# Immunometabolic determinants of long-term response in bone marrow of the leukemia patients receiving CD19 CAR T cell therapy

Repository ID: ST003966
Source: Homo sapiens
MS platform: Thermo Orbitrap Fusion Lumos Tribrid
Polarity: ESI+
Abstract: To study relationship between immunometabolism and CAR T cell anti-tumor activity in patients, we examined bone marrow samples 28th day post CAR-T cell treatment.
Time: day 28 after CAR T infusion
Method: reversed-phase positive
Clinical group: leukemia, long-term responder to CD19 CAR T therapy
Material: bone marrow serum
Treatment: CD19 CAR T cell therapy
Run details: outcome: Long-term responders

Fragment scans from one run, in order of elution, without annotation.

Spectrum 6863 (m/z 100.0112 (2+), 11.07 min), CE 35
{"mz": [42.0337, 43.0177, 44.0130, 44.0493, 55.0540, 56.0492, 57.0570, 58.0285, 58.0649, 70.0648, 72.0805, 77.0415, 83.0853, 178.2900],
 "intensity": [8, 24, 4, 19, 100, 6, 8, 6, 9, 9, 53, 6, 8, 27]}

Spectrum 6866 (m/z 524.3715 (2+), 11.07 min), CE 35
{"mz": [81.0698, 83.0855, 86.0964, 95.0854, 104.1069, 109.1011, 124.9998, 184.0733, 239.2370, 313.2738, 332.1754, 359.2440, 359.7439, 379.7570, 380.2573, 387.2042, 388.2020, 405.2145, 406.2126, 462.2387, 479.2509, 480.2499, 506.3594, 524.3703, 700.4675, 718.4778],
 "intensity": [5, 4, 10, 9, 66, 5, 4, 98, 9, 36, 6, 24, 18, 5, 4, 4, 9, 9, 15, 5, 7, 6, 12, 100, 4, 5]}

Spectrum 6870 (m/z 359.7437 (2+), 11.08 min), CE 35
{"mz": [69.7902, 78.0805, 78.0832, 85.1009, 85.8959, 89.2588, 110.3086, 123.0806, 132.6632, 167.9828, 178.2836, 178.2916, 194.0447, 244.1494, 277.0178, 406.2137, 534.4866, 580.9106],
 "intensity": [63, 51, 57, 61, 52, 52, 53, 57, 53, 74, 81, 100, 49, 54, 74, 84, 61, 65]}

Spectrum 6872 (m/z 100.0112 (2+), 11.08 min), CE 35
{"mz": [42.0337, 43.0177, 44.0129, 44.0493, 55.0540, 56.0493, 58.0649, 59.0602, 60.0442, 72.0805, 83.0853, 178.2835, 178.2935],
 "intensity": [31, 65, 9, 9, 46, 5, 5, 100, 63, 22, 5, 6, 5]}

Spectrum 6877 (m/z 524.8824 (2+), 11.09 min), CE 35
{"mz": [81.0696, 83.0852, 85.1009, 95.0852, 104.1066, 109.1008, 184.0730, 239.2365, 313.2734, 314.1648, 314.2769, 332.1752, 333.1779, 350.1857, 359.7433, 360.2430, 360.7441, 380.7562, 388.2021, 389.2025, 406.2126, 407.2130, 408.2146, 462.2387, 463.2393, 480.2495, 481.2489, 701.4708],
 "intensity": [27, 21, 19, 51, 27, 31, 36, 30, 100, 15, 49, 29, 16, 14, 18, 65, 26, 16, 21, 22, 66, 58, 14, 16, 17, 18, 20, 14]}

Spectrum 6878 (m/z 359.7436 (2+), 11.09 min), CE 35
{"mz": [70.0905, 90.1215, 95.0853, 97.0645, 107.6332, 120.5316, 178.2836, 178.2930, 217.0952, 219.8529, 449.5436, 473.1581, 507.4515, 532.2703, 551.3219, 655.8818, 691.1938],
 "intensity": [33, 30, 32, 28, 34, 29, 70, 100, 30, 32, 33, 31, 32, 32, 34, 38, 31]}

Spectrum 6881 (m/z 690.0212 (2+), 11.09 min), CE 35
{"mz": [95.0851, 109.1008, 178.2870, 184.0730, 239.2365, 313.2732, 314.2770, 331.2835, 332.1749, 350.1852, 359.2434, 359.7436, 360.2424, 379.7566, 380.2568, 380.7559, 387.2033, 388.2016, 405.2141, 406.2123, 462.2386, 479.2503, 480.2485, 524.3826, 700.4674, 717.4797, 718.4783, 719.4797],
 "intensity": [14, 10, 13, 17, 21, 100, 13, 22, 9, 9, 44, 45, 24, 22, 24, 16, 9, 16, 18, 31, 11, 13, 12, 8, 15, 15, 41, 15]}

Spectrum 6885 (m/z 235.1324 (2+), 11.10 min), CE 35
{"mz": [57.0698, 58.4117, 63.7980, 73.9561, 86.0961, 87.0995, 90.9686, 91.2294, 92.3740, 118.9639, 135.4646, 135.9662, 142.4815, 150.9897, 151.9870, 166.9845, 167.9822, 169.0008, 178.2900, 190.0003, 190.9984, 192.0022, 194.9794, 195.9774, 218.1169, 224.9586],
 "intensity": [18, 7, 8, 9, 28, 17, 13, 9, 9, 16, 8, 10, 10, 79, 12, 100, 34, 8, 20, 23, 55, 9, 60, 16, 14, 8]}

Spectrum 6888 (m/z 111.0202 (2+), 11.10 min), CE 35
{"mz": [42.0337, 58.9325, 75.9352, 88.5030, 91.0055, 93.9457, 97.5083, 100.0110, 116.9618, 134.9724, 157.9884, 178.2877],
 "intensity": [43, 4, 17, 96, 5, 4, 36, 100, 94, 50, 33, 4]}

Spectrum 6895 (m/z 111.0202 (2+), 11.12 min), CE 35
{"mz": [42.0337, 75.9351, 88.5029, 89.0046, 97.5082, 100.0109, 116.9616, 134.9721, 157.9880],
 "intensity": [32, 16, 100, 4, 26, 50, 87, 22, 8]}

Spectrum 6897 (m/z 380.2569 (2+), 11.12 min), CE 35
{"mz": [71.0854, 81.0698, 83.0854, 85.1011, 95.0854, 97.1011, 109.1011, 123.1167, 149.9721, 167.9826, 239.2369, 240.1293, 240.6285, 242.0194, 313.2735, 314.1651, 314.2769, 332.1754, 359.7437, 388.2014, 405.2140, 406.2121, 407.2135, 462.2381, 463.2398, 479.2502, 480.2484, 481.2496],
 "intensity": [34, 32, 23, 27, 59, 13, 29, 14, 11, 40, 26, 10, 15, 28, 52, 25, 10, 28, 10, 32, 22, 100, 24, 40, 11, 13, 42, 13]}

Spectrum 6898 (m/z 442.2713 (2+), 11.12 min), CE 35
{"mz": [81.0696, 86.0961, 95.0852, 104.1066, 109.1008, 123.0801, 124.9995, 149.6044, 149.6146, 149.6250, 181.0257, 184.0730, 240.0991, 259.0011, 305.1454, 313.2733, 314.2767, 332.1752, 350.1855, 388.2014, 406.2117, 433.2664, 478.3280, 479.3317, 497.2308, 552.2585, 553.2571, 554.2591],
 "intensity": [10, 34, 14, 17, 13, 9, 11, 10, 15, 10, 9, 17, 42, 7, 12, 100, 18, 16, 9, 21, 6, 9, 62, 17, 22, 10, 32, 11]}
